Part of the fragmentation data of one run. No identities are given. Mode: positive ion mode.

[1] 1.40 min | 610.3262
mz:610.3320 int:999
mz:355.0747 int:171
mz:88.1124 int:118
mz:184.0719 int:56
mz:221.0892 int:54
mz:550.2809 int:38
mz:355.0582 int:35
mz:489.2277 int:29
mz:552.1017 int:23
mz:473.1948 int:21
mz:267.0071 int:16
mz:386.1169 int:13
mz:281.0437 int:11
mz:184.0815 int:10
mz:59.0587 int:8

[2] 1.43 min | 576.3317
mz:576.3289 int:999
mz:88.1138 int:261
mz:516.2409 int:109
mz:455.1872 int:102
mz:518.3176 int:76
mz:496.4235 int:71
mz:479.4031 int:52
mz:496.4063 int:50
mz:459.2626 int:40
mz:559.3796 int:34
mz:479.1778 int:28
mz:479.3834 int:17
mz:313.2745 int:12
mz:440.1829 int:11
mz:133.0872 int:11
mz:559.3919 int:11
mz:559.4133 int:11

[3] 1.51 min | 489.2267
mz:489.2304 int:999
mz:359.1976 int:209
mz:360.2104 int:199
mz:105.0685 int:124
mz:457.3580 int:101
mz:369.1761 int:91
mz:309.1971 int:83
mz:233.1832 int:72
mz:410.8684 int:64
mz:278.2209 int:53
mz:227.0737 int:47
mz:59.0650 int:44
mz:59.0576 int:36
mz:474.3345 int:34
mz:472.3477 int:34
mz:429.0037 int:33
mz:100.1145 int:32
mz:105.0817 int:27
mz:88.1130 int:15

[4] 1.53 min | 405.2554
mz:332.2581 int:999
mz:349.1881 int:558
mz:123.1199 int:461
mz:347.1781 int:328
mz:266.2102 int:164
mz:388.1926 int:149
mz:334.1650 int:138
mz:100.1132 int:126
mz:240.9717 int:117
mz:388.3053 int:99
mz:349.2051 int:91
mz:188.1088 int:69

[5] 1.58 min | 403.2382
mz:403.2370 int:999
mz:373.1908 int:588
mz:228.1366 int:192
mz:188.1079 int:106
mz:213.1246 int:106
mz:333.1539 int:104
mz:345.1538 int:101
mz:388.2126 int:95
mz:387.2083 int:95
mz:85.0298 int:80
mz:187.1046 int:74
mz:344.2744 int:73
mz:343.2088 int:67
mz:360.1733 int:51
mz:202.1338 int:51
mz:173.0811 int:48
mz:343.1911 int:45
mz:202.1194 int:39
mz:87.0369 int:34
mz:174.0955 int:32

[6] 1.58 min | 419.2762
mz:419.2744 int:999
mz:149.0224 int:131
mz:359.1944 int:118
mz:402.3477 int:50
mz:358.9430 int:35
mz:88.1131 int:35
mz:335.1845 int:34
mz:320.1727 int:33
mz:88.1222 int:18
mz:155.0096 int:16
mz:383.2746 int:12

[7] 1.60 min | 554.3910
mz:496.3407 int:999
mz:554.3929 int:145
mz:184.0728 int:126
mz:478.3307 int:74

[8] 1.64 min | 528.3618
mz:528.3587 int:999
mz:469.2899 int:274
mz:339.2896 int:154
mz:387.2810 int:61
mz:431.2396 int:52
mz:498.7838 int:36
mz:478.3281 int:30
mz:471.2677 int:29
mz:511.3380 int:23
mz:98.1001 int:20
mz:431.2192 int:19
mz:526.6407 int:17
mz:345.2954 int:17
mz:104.1090 int:16
mz:135.1118 int:15
mz:431.1812 int:14
mz:131.0123 int:14
mz:289.2716 int:13
mz:86.0955 int:12
mz:504.2740 int:11

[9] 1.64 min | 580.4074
mz:522.3551 int:999
mz:184.0732 int:340
mz:580.4030 int:159

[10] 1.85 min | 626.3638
mz:626.3670 int:999
mz:542.3246 int:948
mz:590.3456 int:201
mz:608.3602 int:137
mz:572.3387 int:113
mz:544.3412 int:75
mz:188.0920 int:49
mz:276.0649 int:49

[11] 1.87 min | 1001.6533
mz:522.3575 int:999
mz:1001.6598 int:577

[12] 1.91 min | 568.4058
mz:510.3560 int:999
mz:568.4096 int:145
mz:184.0736 int:135
mz:492.3457 int:58

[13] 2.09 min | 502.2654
mz:502.2652 int:999
mz:441.2079 int:756
mz:443.2592 int:116
mz:459.2283 int:52
mz:161.9637 int:43

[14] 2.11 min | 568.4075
mz:510.3553 int:999
mz:184.0731 int:169
mz:568.4048 int:119
mz:492.3464 int:68

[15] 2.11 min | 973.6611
mz:510.3553 int:999
mz:973.6552 int:362
mz:509.2782 int:56

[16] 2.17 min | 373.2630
mz:295.1953 int:999
mz:313.3319 int:195
mz:315.1641 int:108
mz:246.2331 int:98
mz:338.2851 int:89
mz:355.2268 int:72
mz:284.2660 int:60
mz:356.1178 int:56
mz:355.2095 int:53
mz:264.2444 int:48
mz:356.3017 int:48
mz:355.2441 int:48
mz:314.9328 int:45

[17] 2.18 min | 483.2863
mz:483.2841 int:999
mz:459.2185 int:381
mz:441.2040 int:273
mz:342.3096 int:180
mz:310.3095 int:150
mz:441.2243 int:147
mz:428.2361 int:109
mz:464.3237 int:106
mz:464.3077 int:91
mz:192.9548 int:82
mz:410.2051 int:69
mz:292.2979 int:67
mz:136.9300 int:64
mz:466.3803 int:60
mz:446.3074 int:47
mz:401.2581 int:39
mz:240.2278 int:39
mz:161.9645 int:37
mz:446.2421 int:32
mz:303.1820 int:31
mz:118.9171 int:31
mz:346.9651 int:31
mz:481.7514 int:30
mz:403.2000 int:28
mz:363.2145 int:26
mz:446.2836 int:23
mz:283.1712 int:23
mz:425.3149 int:23

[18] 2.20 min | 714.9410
mz:464.3123 int:999
mz:714.9411 int:370
mz:459.2171 int:291
mz:446.3041 int:183
mz:310.3115 int:170
mz:655.4278 int:155
mz:441.2108 int:98
mz:292.2968 int:92
mz:656.2610 int:82
mz:465.3228 int:79
mz:428.2248 int:63
mz:595.2143 int:56
mz:564.2153 int:54
mz:625.2681 int:46
mz:656.2886 int:45
mz:564.2006 int:44
mz:613.2249 int:42

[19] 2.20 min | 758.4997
mz:502.2600 int:999
mz:758.4987 int:782
mz:441.2081 int:646

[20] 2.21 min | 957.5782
mz:957.5740 int:999
mz:486.2965 int:549
mz:897.6592 int:336
mz:464.3149 int:313
mz:443.2522 int:154
mz:904.4860 int:112
mz:353.2946 int:111
mz:834.5631 int:108
mz:922.5153 int:95
mz:897.4073 int:84
mz:494.3230 int:83
mz:494.3544 int:69
mz:712.5676 int:66
mz:701.2748 int:66
mz:701.4842 int:66
mz:927.0714 int:57
mz:904.5410 int:56
mz:502.2689 int:56
mz:586.1777 int:45
mz:486.3339 int:41
mz:310.3024 int:33
mz:446.3160 int:26
mz:443.2827 int:26

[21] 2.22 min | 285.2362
mz:285.2390 int:999
mz:267.1897 int:77
mz:268.1622 int:68
mz:165.0088 int:54
mz:164.9943 int:27
mz:268.1245 int:26
mz:239.1459 int:16
mz:59.0662 int:16

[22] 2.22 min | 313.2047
mz:295.1955 int:999
mz:149.0240 int:205
mz:91.0563 int:197
mz:313.2059 int:87
mz:205.0883 int:63
mz:296.1943 int:42

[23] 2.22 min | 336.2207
mz:295.1954 int:999
mz:336.2256 int:130

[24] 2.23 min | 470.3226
mz:470.3204 int:999
mz:427.2807 int:564
mz:409.2711 int:177
mz:161.0209 int:130
mz:267.2754 int:41
mz:410.2510 int:36
mz:295.2016 int:33
mz:329.3022 int:30
mz:344.2390 int:26
mz:435.4015 int:23

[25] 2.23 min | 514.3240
mz:514.3242 int:999
mz:454.1932 int:308
mz:453.1866 int:111
mz:455.3051 int:104
mz:455.3262 int:101
mz:425.2344 int:83
mz:72.0821 int:78
mz:296.1955 int:49
mz:425.2570 int:34

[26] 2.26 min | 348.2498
mz:348.2500 int:999
mz:331.0036 int:399
mz:98.9867 int:279
mz:252.9978 int:172
mz:176.9887 int:111
mz:255.0019 int:68
mz:113.0601 int:57
mz:313.2730 int:53
mz:276.8931 int:40
mz:331.2498 int:33
mz:294.8989 int:31
mz:271.1483 int:30
mz:91.0527 int:29
mz:134.0250 int:28
mz:129.0588 int:27
mz:176.9991 int:24
mz:174.9899 int:24
mz:88.1138 int:23
mz:313.1743 int:21
mz:313.2218 int:21
mz:331.0284 int:21
mz:306.1728 int:21
mz:294.9070 int:21
mz:205.1533 int:17
mz:201.1120 int:17
mz:182.9338 int:16

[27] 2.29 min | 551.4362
mz:551.4316 int:999
mz:295.1937 int:764
mz:464.3089 int:138
mz:184.0759 int:124
mz:387.1245 int:61
mz:491.2208 int:53
mz:491.1192 int:44
mz:313.2118 int:35
mz:491.1386 int:35
mz:221.0914 int:34
mz:185.0741 int:32
mz:493.3378 int:32
mz:491.3209 int:32

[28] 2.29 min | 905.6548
mz:845.6124 int:999
mz:649.4129 int:97
mz:649.3784 int:93
mz:905.6544 int:41

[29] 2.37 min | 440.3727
mz:440.3724 int:999
mz:321.2108 int:295
mz:380.2453 int:168
mz:322.2134 int:112
mz:88.1162 int:39
mz:100.1124 int:38
mz:85.0305 int:36
mz:423.2879 int:33
mz:282.1696 int:29
mz:405.3892 int:23
mz:339.2019 int:21
mz:180.9784 int:17
mz:382.2503 int:17
mz:198.9919 int:16
mz:353.2149 int:16
mz:60.0836 int:15
mz:423.2301 int:15
mz:422.2928 int:15
mz:380.1822 int:14
mz:381.2941 int:13
mz:340.2204 int:13
mz:339.2755 int:13

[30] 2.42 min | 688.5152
mz:688.5072 int:999
mz:653.4617 int:317
mz:483.3674 int:209
mz:397.2231 int:203
mz:415.2340 int:164
mz:227.1268 int:118
mz:671.4839 int:117
mz:503.3113 int:64
mz:628.3431 int:46
mz:547.3527 int:29
mz:171.1007 int:29
mz:459.3136 int:19
mz:571.3560 int:18
mz:573.1695 int:17
mz:546.3497 int:16
mz:589.3564 int:15
mz:503.2901 int:14
mz:133.0865 int:14
mz:671.2891 int:14
mz:177.1120 int:14

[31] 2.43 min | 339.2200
mz:321.2092 int:999
mz:256.9669 int:214
mz:98.9744 int:166
mz:158.9973 int:148
mz:219.0203 int:111
mz:233.1506 int:98
mz:159.0296 int:67
mz:209.0834 int:62
mz:297.1818 int:55
mz:238.0813 int:49
mz:196.1636 int:45
mz:279.0371 int:45
mz:100.1159 int:43

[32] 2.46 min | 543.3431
mz:543.3455 int:999
mz:395.1795 int:210
mz:506.3589 int:163
mz:483.1655 int:93
mz:104.1094 int:76
mz:483.1943 int:65
mz:439.1830 int:53
mz:375.1498 int:49
mz:459.2287 int:45
mz:481.2269 int:37
mz:508.3641 int:29
mz:506.2947 int:29
mz:506.3231 int:29
mz:447.3010 int:27
mz:272.2913 int:14
mz:447.2204 int:9
mz:437.1680 int:9

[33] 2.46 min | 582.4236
mz:524.3690 int:999
mz:582.4194 int:145
mz:184.0746 int:100
mz:506.3626 int:76

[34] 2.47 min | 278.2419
mz:158.0122 int:999
mz:278.2429 int:462
mz:98.9758 int:367
mz:243.1319 int:120
mz:261.2428 int:104
mz:218.0353 int:86
mz:100.1159 int:84
mz:236.1032 int:79
mz:195.9116 int:72
mz:218.0700 int:57
mz:157.0238 int:48
mz:115.0743 int:41

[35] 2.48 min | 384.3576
mz:59.0633 int:999
mz:255.1170 int:417
mz:349.3095 int:273
mz:367.2650 int:263
mz:88.1137 int:218
mz:102.1277 int:185
mz:227.1286 int:165
mz:255.1355 int:146
mz:288.9352 int:140
mz:193.0889 int:127
mz:297.2208 int:94
mz:73.0300 int:78
mz:367.3518 int:70
mz:84.0893 int:67
mz:284.1799 int:62
mz:233.1624 int:56

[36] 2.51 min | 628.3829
mz:628.3760 int:999
mz:544.3364 int:778
mz:546.3502 int:130
mz:592.3513 int:117
mz:574.3468 int:116
mz:610.3692 int:107
mz:592.3751 int:56
mz:276.0626 int:47
mz:487.2794 int:45
mz:466.3316 int:45
mz:220.0375 int:37

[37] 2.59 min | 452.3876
mz:452.3898 int:999
mz:435.3660 int:502
mz:239.1494 int:203
mz:133.0863 int:75
mz:280.2950 int:65
mz:365.2206 int:43
mz:89.0630 int:38
mz:88.1137 int:30
mz:417.3481 int:30
mz:435.4032 int:26
mz:417.3246 int:26
mz:434.3021 int:25
mz:399.3207 int:25
mz:285.2739 int:23
mz:329.3129 int:21
mz:392.2098 int:20

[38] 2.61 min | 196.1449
mz:113.9513 int:999
mz:154.9776 int:784
mz:154.0965 int:200
mz:196.1444 int:127
mz:69.9627 int:101
mz:73.0326 int:95
mz:71.9411 int:72
mz:112.0502 int:48
mz:179.1271 int:41

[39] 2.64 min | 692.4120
mz:577.5205 int:999
mz:675.3871 int:848
mz:692.4213 int:702
mz:563.2531 int:96
mz:259.1715 int:85
mz:563.2776 int:80
mz:632.1873 int:72
mz:619.3261 int:71
mz:295.1111 int:65
mz:675.4938 int:58
mz:119.0840 int:57
mz:577.5648 int:56

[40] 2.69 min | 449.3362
mz:449.3427 int:999
mz:59.0633 int:281
mz:389.2281 int:33
mz:391.2211 int:28
mz:366.2117 int:23
mz:376.3198 int:20
mz:231.1509 int:18
mz:216.1370 int:18
mz:88.1118 int:18
mz:389.2508 int:16
mz:123.1184 int:13

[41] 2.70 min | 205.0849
mz:118.0868 int:999
mz:85.0003 int:517
mz:171.0891 int:136
mz:169.9612 int:136
mz:103.0080 int:129
mz:145.0457 int:125
mz:102.9711 int:106
mz:96.0907 int:102
mz:188.1107 int:95
mz:170.9645 int:91
mz:145.0542 int:91
mz:88.1097 int:65
mz:187.9936 int:48
mz:169.9713 int:45
mz:163.9667 int:44
mz:145.0202 int:42

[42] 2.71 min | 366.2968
mz:279.0928 int:999
mz:366.2987 int:531
mz:88.1143 int:347
mz:201.0473 int:113
mz:282.1816 int:66
mz:181.0601 int:47
mz:223.1077 int:47

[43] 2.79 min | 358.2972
mz:358.2946 int:999
mz:341.0932 int:789
mz:256.9636 int:148
mz:298.2740 int:134
mz:87.0457 int:90
mz:88.1132 int:39
mz:152.0610 int:34
mz:229.0431 int:32

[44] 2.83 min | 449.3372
mz:449.3384 int:999
mz:59.0634 int:320
mz:366.1680 int:50
mz:88.1151 int:37
mz:414.3251 int:27

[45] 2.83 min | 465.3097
mz:433.2831 int:999
mz:465.3143 int:191
mz:375.2037 int:99
mz:216.1388 int:88
mz:377.2227 int:69
mz:418.2648 int:49

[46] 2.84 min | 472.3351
mz:472.3360 int:999
mz:429.2928 int:739
mz:411.2809 int:164
mz:161.0177 int:100
mz:349.3244 int:68

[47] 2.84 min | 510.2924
mz:510.2899 int:999
mz:449.2436 int:402
mz:104.1075 int:147
mz:184.0739 int:132
mz:167.9770 int:42
mz:125.0010 int:36
mz:166.0648 int:20
mz:492.3471 int:18
mz:433.2682 int:16

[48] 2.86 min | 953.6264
mz:488.3115 int:999
mz:953.6281 int:878
mz:445.2684 int:157

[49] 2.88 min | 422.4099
mz:422.4100 int:999
mz:379.3701 int:228
mz:70.0674 int:85
mz:405.3548 int:70
mz:334.3139 int:67
mz:365.3503 int:57
mz:336.3303 int:55
mz:88.1109 int:51
mz:327.0359 int:47
mz:319.2829 int:42
mz:387.3264 int:41
mz:100.1118 int:33
mz:339.2090 int:29
mz:127.1098 int:27
mz:321.2035 int:21
mz:279.1651 int:20
mz:141.0565 int:17
mz:315.0016 int:17
mz:102.1264 int:15
mz:336.3105 int:14
mz:405.2862 int:14
mz:377.2631 int:14
mz:362.1211 int:13
mz:339.1624 int:13
mz:294.2886 int:12

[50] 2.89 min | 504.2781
mz:504.2796 int:999
mz:443.2222 int:620
mz:161.9631 int:33
mz:461.2368 int:29
mz:487.2994 int:26

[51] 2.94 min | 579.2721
mz:579.2730 int:999
mz:519.2471 int:978
mz:458.2082 int:187
mz:476.2029 int:174
mz:494.3092 int:107
mz:458.1876 int:89
mz:414.9978 int:82
mz:476.2307 int:66
mz:257.0168 int:57
mz:458.9202 int:54
mz:433.2621 int:53
mz:414.8968 int:52
mz:526.8868 int:46
mz:520.5110 int:46
mz:506.4009 int:46
mz:492.3312 int:45
mz:484.8872 int:45
mz:459.1530 int:43
mz:250.9851 int:42

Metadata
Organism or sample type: Mus musculus
Sample: health: diabetic; enos background: +/+; genotype: db/db; material: sciatic nerve
Study: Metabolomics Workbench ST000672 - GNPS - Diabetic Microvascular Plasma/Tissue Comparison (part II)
